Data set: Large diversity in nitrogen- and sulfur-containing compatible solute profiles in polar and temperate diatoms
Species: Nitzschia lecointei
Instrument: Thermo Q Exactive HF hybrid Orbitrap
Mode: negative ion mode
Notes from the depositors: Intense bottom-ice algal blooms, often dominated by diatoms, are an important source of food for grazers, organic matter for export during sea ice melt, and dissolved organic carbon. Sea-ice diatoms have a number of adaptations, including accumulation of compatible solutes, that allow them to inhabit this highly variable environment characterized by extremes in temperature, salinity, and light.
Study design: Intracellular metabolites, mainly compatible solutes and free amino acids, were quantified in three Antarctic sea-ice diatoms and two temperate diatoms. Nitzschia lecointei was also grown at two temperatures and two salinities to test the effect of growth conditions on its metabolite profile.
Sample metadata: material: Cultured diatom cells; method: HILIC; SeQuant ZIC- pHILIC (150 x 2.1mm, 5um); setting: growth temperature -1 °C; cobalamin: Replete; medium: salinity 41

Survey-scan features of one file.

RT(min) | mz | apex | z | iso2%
9.23 | 131.035 | 3.1e5 | - | -
9.23 | 60.983 | 2.4e5 | - | -
9.23 | 112.922 | 1.1e5 | - | -
9.23 | 200.094 | 8.1e4 | - | -
9.23 | 125.945 | 7.9e4 | - | -
9.23 | 121.040 | 6.6e4 | - | -
9.23 | 148.952 | 5.3e4 | - | -
9.23 | 104.024 | 4.4e4 | - | -
9.23 | 162.078 | 4.2e4 | - | -
9.23 | 108.056 | 4.0e4 | - | -
9.23 | 164.046 | 3.8e4 | - | -
9.23 | 115.014 | 3.7e4 | - | -
9.23 | 61.011 | 3.5e4 | - | -
9.23 | 116.034 | 2.7e4 | - | -
9.24 | 93.044 | 3.6e4 | - | -
9.26 | 142.972 | 3.1e5 | - | -
9.26 | 155.910 | 7.7e4 | - | -
9.26 | 329.483 | 5.6e4 | - | -
9.26 | 695.334 | 5.5e4 | - | -
9.26 | 199.970 | 3.9e4 | - | -
9.26 | 114.919 | 2.7e4 | - | -
9.27 | 301.983 | 5.9e4 | - | -
9.27 | 259.936 | 4.3e4 | - | -
9.27 | 258.922 | 4.1e4 | - | -
9.27 | 288.910 | 3.8e4 | - | -
9.29 | 123.948 | 8.3e4 | - | -
9.30 | 146.866 | 1.5e5 | - | -
9.30 | 286.912 | 8.0e4 | - | -
9.30 | 213.089 | 6.0e4 | - | -
9.30 | 355.985 | 4.5e4 | - | -
9.30 | 462.990 | 4.4e4 | - | -
9.30 | 88.987 | 2.8e4 | - | -
9.32 | 195.976 | 2.5e5 | - | -
9.32 | 133.051 | 2.3e5 | - | -
9.32 | 61.001 | 1.9e5 | - | -
9.32 | 257.939 | 9.5e4 | - | -
9.32 | 232.925 | 8.1e4 | - | -
9.32 | 106.922 | 6.3e4 | - | -
9.32 | 138.859 | 3.8e4 | - | -
9.33 | 74.939 | 3.1e5 | - | -
9.33 | 172.957 | 8.1e4 | - | -
9.33 | 125.899 | 6.0e4 | - | -
9.33 | 117.018 | 3.6e4 | - | -
9.35 | 140.975 | 3.1e5 | - | -
9.35 | 193.979 | 1.9e5 | - | -
9.35 | 144.869 | 1.8e5 | - | -
9.35 | 108.919 | 5.8e4 | - | -
9.35 | 148.863 | 5.2e4 | - | -
9.36 | 87.971 | 2.6e5 | - | -
9.36 | 346.872 | 3.9e4 | - | -
9.38 | 155.016 | 5.0e5 | - | -
9.38 | 134.883 | 1.2e5 | - | -
9.38 | 182.012 | 1.2e5 | - | -
9.38 | 164.839 | 6.0e4 | - | -
9.38 | 157.907 | 4.8e4 | - | -
9.39 | 208.934 | 4.8e5 | - | -
9.39 | 89.969 | 2.0e5 | - | -
9.39 | 210.931 | 1.8e5 | - | -
9.39 | 60.869 | 1.1e5 | - | -
9.39 | 162.842 | 7.9e4 | - | -
9.39 | 89.013 | 7.3e4 | - | -
9.39 | 169.097 | 7.0e4 | - | -
9.39 | 97.040 | 5.4e4 | - | -
9.39 | 124.121 | 3.9e4 | - | -
9.39 | 120.019 | 3.8e4 | - | -
9.41 | 169.017 | 3.6e5 | - | -
9.41 | 123.901 | 2.1e5 | - | -
9.41 | 310.028 | 1.3e5 | - | -
9.41 | 198.954 | 7.4e4 | - | -
9.41 | 209.934 | 4.3e4 | - | -
9.42 | 207.979 | 3.4e5 | - | -
9.42 | 168.009 | 2.0e5 | - | -
9.42 | 189.994 | 1.4e5 | - | -
9.42 | 97.972 | 8.4e4 | - | -
9.42 | 260.936 | 5.1e4 | - | -
9.44 | 187.097 | 4.8e5 | 1 | -
9.44 | 81.952 | 8.3e4 | - | -
9.44 | 103.998 | 8.2e4 | - | -
9.44 | 119.034 | 6.0e4 | - | -
9.44 | 191.991 | 5.5e4 | - | -
9.44 | 137.940 | 5.2e4 | - | -
9.44 | 88.039 | 4.7e4 | - | -
9.45 | 209.976 | 2.7e5 | - | -
9.45 | 154.511 | 1.4e5 | - | -
9.45 | 153.525 | 1.4e5 | - | -
9.45 | 293.177 | 6.7e4 | - | -
9.45 | 107.037 | 4.6e4 | - | -
9.45 | 129.055 | 3.3e4 | - | -
9.47 | 122.035 | 1.9e5 | - | -
9.47 | 66.009 | 1.6e5 | - | -
9.47 | 110.925 | 1.5e5 | - | -
9.47 | 172.062 | 1.0e5 | - | -
9.47 | 138.067 | 1.0e5 | - | -
9.47 | 216.089 | 6.9e4 | - | -
9.47 | 127.076 | 6.6e4 | - | -
9.47 | 140.046 | 6.4e4 | - | -
9.47 | 172.028 | 6.4e4 | - | -
9.47 | 202.073 | 6.3e4 | - | -
9.47 | 195.008 | 6.2e4 | - | -
9.47 | 180.859 | 5.5e4 | - | -
9.47 | 185.082 | 5.3e4 | - | -
9.47 | 80.024 | 5.1e4 | - | -
9.47 | 108.039 | 4.5e4 | - | -
9.47 | 328.169 | 4.4e4 | - | -
9.48 | 184.007 | 4.2e5 | - | -
9.48 | 105.018 | 2.8e5 | - | -
9.48 | 168.012 | 2.3e5 | - | -
9.48 | 188.092 | 2.0e5 | - | -
9.48 | 323.042 | 1.9e5 | - | -
9.48 | 213.973 | 1.3e5 | - | -
9.48 | 150.032 | 1.1e5 | - | -
9.48 | 144.029 | 8.7e4 | - | -
9.48 | 166.457 | 4.9e4 | - | -
9.50 | 149.045 | 3.3e5 | - | -
9.50 | 324.035 | 2.5e5 | - | -
9.50 | 179.034 | 2.1e5 | - | -
9.50 | 112.985 | 1.2e5 | - | -
9.50 | 386.103 | 1.2e5 | - | -
9.50 | 61.017 | 6.7e4 | - | -
9.50 | 311.169 | 5.9e4 | - | -
9.50 | 152.001 | 5.3e4 | - | -
9.51 | 103.003 | 3.8e5 | - | -
9.51 | 211.001 | 1.3e5 | - | -
9.51 | 177.077 | 9.5e4 | - | -
9.51 | 160.051 | 7.2e4 | - | -
9.53 | 60.869 | 1.9e5 | - | -
9.53 | 67.018 | 1.8e5 | - | -
9.53 | 61.004 | 6.2e4 | - | -
9.54 | 335.034 | 2.8e5 | - | -
9.54 | 381.141 | 1.5e5 | - | -
9.54 | 172.830 | 9.8e4 | - | -
9.54 | 60.979 | 7.8e4 | - | -
9.54 | 88.987 | 7.6e4 | - | -
9.54 | 226.969 | 6.7e4 | - | -
9.54 | 219.030 | 5.7e4 | - | -
9.56 | 61.000 | 3.2e5 | - | -
9.56 | 203.092 | 1.7e5 | - | -
9.56 | 224.972 | 1.6e5 | - | -
9.56 | 131.023 | 8.4e4 | - | -
9.56 | 98.973 | 7.6e4 | - | -
9.56 | 126.903 | 7.5e4 | - | -
9.56 | 224.959 | 6.7e4 | - | -
9.56 | 174.828 | 6.6e4 | - | -
9.57 | 108.019 | 1.0e5 | - | -
9.57 | 247.941 | 9.3e4 | - | -
9.57 | 490.060 | 7.0e4 | - | -
9.57 | 251.071 | 6.1e4 | - | -
9.59 | 310.047 | 2.4e5 | 1 | -
9.59 | 112.039 | 5.3e4 | - | -
9.60 | 242.104 | 9.7e4 | - | -
9.60 | 477.064 | 8.7e4 | - | -
9.62 | 157.036 | 2.8e5 | - | -
9.62 | 72.992 | 1.2e5 | - | -
9.62 | 114.019 | 1.1e5 | - | -
9.62 | 111.019 | 9.9e4 | - | -
9.62 | 152.871 | 6.2e4 | - | -
9.63 | 211.977 | 3.7e5 | - | -
9.63 | 331.026 | 3.5e5 | - | -
9.63 | 311.039 | 3.0e5 | - | -
9.63 | 239.004 | 2.3e5 | - | -
9.63 | 136.862 | 2.2e5 | - | -
9.63 | 179.056 | 2.0e5 | - | -
9.63 | 215.033 | 1.5e5 | - | -
9.63 | 619.095 | 8.7e4 | - | -
9.63 | 100.003 | 7.6e4 | - | -
9.63 | 148.952 | 6.6e4 | - | -
9.63 | 567.190 | 6.6e4 | - | -
9.63 | 567.212 | 6.3e4 | - | -
9.63 | 172.007 | 5.3e4 | - | -
9.65 | 99.008 | 3.0e5 | - | -
9.65 | 87.008 | 2.2e5 | - | -
9.65 | 168.836 | 1.7e5 | - | -
9.65 | 194.996 | 1.5e5 | - | -
9.65 | 211.964 | 1.5e5 | - | -
9.65 | 443.823 | 1.0e5 | - | -
9.65 | 132.899 | 8.8e4 | - | -
9.65 | 164.035 | 8.3e4 | - | -
9.66 | 91.029 | 3.9e5 | - | -
9.66 | 147.029 | 2.6e5 | - | -
9.66 | 632.090 | 1.4e5 | - | -
9.66 | 125.035 | 1.2e5 | - | -
9.66 | 92.959 | 1.2e5 | - | -
9.66 | 133.040 | 1.0e5 | - | -
9.66 | 180.066 | 9.2e4 | - | -
9.66 | 61.010 | 8.1e4 | - | -
9.68 | 132.056 | 7.0e5 | - | -
9.68 | 136.891 | 5.6e5 | - | -
9.68 | 170.833 | 2.1e5 | - | -
9.68 | 346.045 | 2.0e5 | - | -
9.68 | 161.045 | 1.1e5 | - | -
9.68 | 133.013 | 6.0e4 | - | -
9.69 | 167.836 | 3.4e5 | - | -
9.69 | 121.051 | 3.3e5 | - | -
9.69 | 279.053 | 2.6e5 | - | -
9.69 | 383.047 | 1.2e5 | - | -
9.71 | 169.833 | 4.3e5 | - | -
9.71 | 271.068 | 2.5e5 | - | -
9.72 | 145.051 | 5.0e5 | - | -
9.72 | 65.013 | 4.3e5 | - | -
9.72 | 171.831 | 3.2e5 | - | -
